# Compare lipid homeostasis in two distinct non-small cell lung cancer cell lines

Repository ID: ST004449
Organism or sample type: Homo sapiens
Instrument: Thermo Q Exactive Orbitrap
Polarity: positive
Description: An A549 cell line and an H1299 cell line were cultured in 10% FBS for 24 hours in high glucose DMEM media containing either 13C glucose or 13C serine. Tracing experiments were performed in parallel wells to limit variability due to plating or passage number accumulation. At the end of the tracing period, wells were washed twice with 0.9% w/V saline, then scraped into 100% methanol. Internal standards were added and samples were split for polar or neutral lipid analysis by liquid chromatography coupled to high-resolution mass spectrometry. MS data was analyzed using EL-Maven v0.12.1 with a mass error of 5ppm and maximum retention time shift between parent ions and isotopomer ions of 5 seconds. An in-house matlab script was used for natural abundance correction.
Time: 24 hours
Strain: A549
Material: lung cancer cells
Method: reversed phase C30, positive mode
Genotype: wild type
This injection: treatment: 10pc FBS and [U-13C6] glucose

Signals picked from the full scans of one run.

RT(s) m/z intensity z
1056 749.5545 9.0e5 -
1056 1493.1245 8.6e5 1
1056 747.5483 7.3e5 -
1057 755.5742 8.4e5 -
1057 748.5502 6.2e5 -
1057 1519.1393 5.7e5 1
1057 757.5799 5.6e5 -
1057 1490.1113 5.1e5 1
1057 721.5369 5.0e5 -
1057 1523.1543 5.0e5 1
1057 1516.1285 4.9e5 -
1057 1509.1817 3.9e5 1
1057 1497.1375 3.9e5 -
1057 713.5217 3.2e5 -
1057 329.1590 3.0e5 -
1057 509.5038 2.7e5 -
1057 955.8436 2.7e5 -
1057 1532.1829 2.5e5 1
1058 727.6643 7.0e5 -
1058 1518.1357 3.1e5 -
1058 362.2251 2.5e5 -
1059 725.6574 1.1e6 -
1059 710.6068 1.0e6 -
1059 897.5986 2.9e5 -
1059 1548.1689 2.8e5 -
1059 750.6884 2.6e5 -
1059 1437.1398 2.5e5 -
1059 382.3157 2.4e5 -
1059 955.6091 2.4e5 -
1060 932.6222 6.3e5 1
1060 637.5685 6.0e5 -
1060 625.5192 3.8e5 -
1060 899.6060 3.1e5 -
1060 392.2635 2.2e5 -
1060 672.5245 1.8e5 -
1061 640.5799 1.1e6 1
1061 720.6405 9.8e5 -
1061 638.5721 8.7e5 -
1061 935.6322 7.6e5 1
1061 590.5631 7.1e5 1
1061 636.5645 6.2e5 -
1061 777.5743 6.0e5 -
1061 635.5609 5.9e5 -
1061 778.6361 5.0e5 -
1061 774.5648 4.8e5 -
1061 776.5717 4.7e5 -
1061 577.5185 4.6e5 -
1061 592.5692 4.6e5 -
1061 720.5326 4.4e5 -
1061 811.7031 3.8e5 -
1061 900.6082 3.3e5 -
1061 917.6349 2.9e5 -
1061 894.5895 2.8e5 -
1061 902.6131 2.5e5 -
1061 949.6427 2.5e5 -
1061 896.5962 1.9e5 -
1062 780.5881 7.2e5 1
1062 779.5796 6.6e5 -
1062 588.5557 6.1e5 1
1062 778.5774 5.5e5 -
1062 726.6597 5.1e5 -
1062 781.6462 4.4e5 -
1062 644.5910 3.4e5 -
1062 586.5479 3.3e5 -
1062 772.7284 2.8e5 -
1062 432.2740 2.6e5 -
1062 737.5352 2.4e5 -
1063 775.5685 5.3e5 -
1063 762.6996 5.2e5 -
1063 416.3731 3.7e5 -
1063 909.5458 2.9e5 -
1063 714.5412 2.7e5 -
1064 407.2830 6.7e5 -
1064 895.6477 6.6e5 1
1064 625.5877 6.0e5 -
1064 727.7120 5.2e5 -
1064 780.6423 5.0e5 -
1064 391.2839 3.7e5 -
1064 785.6589 3.0e5 -
1064 436.3417 2.8e5 -
1064 438.2272 2.8e5 -
1064 658.6242 2.4e5 -
1064 772.6904 2.4e5 -
1064 700.5411 2.3e5 -
1064 791.7339 2.1e5 -
1065 666.6000 1.2e6 -
1065 820.5866 1.0e6 1
1065 704.5813 9.1e5 -
1065 744.6625 8.9e5 -
1065 965.9117 5.7e5 -
1065 825.6082 4.6e5 -
1065 1031.9421 4.3e5 -
1065 231.0930 3.8e5 -
1065 371.0538 3.8e5 -
1065 692.5133 3.6e5 -
1065 1014.9162 3.6e5 -
1065 484.2688 3.6e5 -
1065 466.2586 3.6e5 -
1065 726.5526 2.9e5 -
1065 912.5565 2.9e5 -
1065 711.5542 2.7e5 -
1065 1370.2423 2.3e5 -
1065 660.6025 2.0e5 -
1065 806.5668 1.1e6 1
1065 697.6456 9.0e5 1
1065 823.5959 7.5e5 1
1065 502.2924 7.2e5 -
1065 512.3005 7.1e5 1
1065 506.3474 7.0e5 1
1065 822.5966 6.5e5 -
1065 825.6428 6.1e5 -
1065 505.3022 5.7e5 -
1065 779.6396 5.6e5 -
1065 736.5300 5.4e5 -
1065 836.5441 5.1e5 -
1065 704.5549 4.4e5 -
1065 684.5408 4.2e5 -
1065 1043.9513 4.1e5 -
1065 734.6668 4.1e5 -
1065 694.5215 3.5e5 -
1065 833.5801 3.2e5 -
1065 738.6121 3.1e5 -
1065 371.2043 3.0e5 -
1065 789.5440 3.0e5 -
1065 739.5406 2.9e5 -
1065 547.2874 2.9e5 -
1065 846.6014 2.8e5 -
1065 575.3199 2.5e5 -
1065 625.5507 2.4e5 -
1065 725.6866 2.3e5 -
1066 759.6746 4.6e5 -
1066 908.2388 4.0e5 -
1066 271.2198 3.9e5 -
1066 738.5042 3.6e5 -
1066 400.3208 3.2e5 -
1066 521.5041 2.9e5 -
1066 463.3894 2.6e5 -
1067 450.2845 4.4e5 -
1067 710.6851 3.3e5 -
1067 672.4957 3.0e5 -
1068 817.6184 1.1e6 -
1068 370.2009 1.1e6 -
1068 737.6105 8.4e5 -
1068 770.5098 7.1e5 1
1068 824.6389 7.0e5 -
1068 574.3162 7.0e5 -
1068 497.4676 7.0e5 -
1068 961.8893 6.8e5 -
1068 1042.9489 5.7e5 -
1068 282.2788 4.8e5 -
1068 727.6249 3.4e5 -
1068 826.6465 2.9e5 -
1068 875.6767 2.9e5 -
1068 968.8833 2.5e5 -
1068 339.3447 2.5e5 -
1068 827.6159 2.4e5 -
1069 744.5451 1.2e6 -
1069 1026.9172 1.2e6 -
1069 822.6322 1.2e6 -
1069 696.5633 5.6e5 1
1069 645.6284 4.8e5 -
1070 638.6063 1.1e6 1
1070 801.6415 9.7e5 -
1070 698.5685 7.2e5 1
1070 700.5779 6.6e5 -
1070 546.2848 4.2e5 -
1070 279.0929 2.6e5 -
1070 815.5523 1.0e6 1
1070 369.3833 4.7e5 -
1070 298.2737 3.1e5 -
1071 765.5380 1.2e6 -
1071 551.3288 8.3e5 -
1071 764.5345 8.2e5 -
1071 763.5307 7.6e5 -
1071 551.3084 7.5e5 -
1071 496.2414 4.1e5 -
1072 759.5240 1.1e6 -
1072 763.6256 8.5e5 -
1072 705.6365 5.9e5 -
1072 756.5142 5.3e5 -
1072 229.1010 4.0e5 -
1072 215.0256 2.6e5 -
1073 742.4957 1.2e6 1
1073 1347.8798 1.0e6 1
1073 698.5113 7.4e5 1
1073 552.3040 4.2e5 -
1074 387.1350 7.1e5 -
1074 1384.9736 6.9e5 1
1074 662.4469 6.2e5 -
1074 270.8806 2.6e5 -
1074 607.3651 6.5e5 -
1074 495.2315 6.5e5 -
1074 687.4413 5.7e5 -
1075 818.6051 1.1e6 -
1075 764.6294 3.2e5 -
1077 648.6490 4.3e5 -
1077 805.6370 3.0e5 -
1078 788.5437 8.9e5 1
1078 791.5533 6.1e5 -
1078 401.3521 2.5e5 -
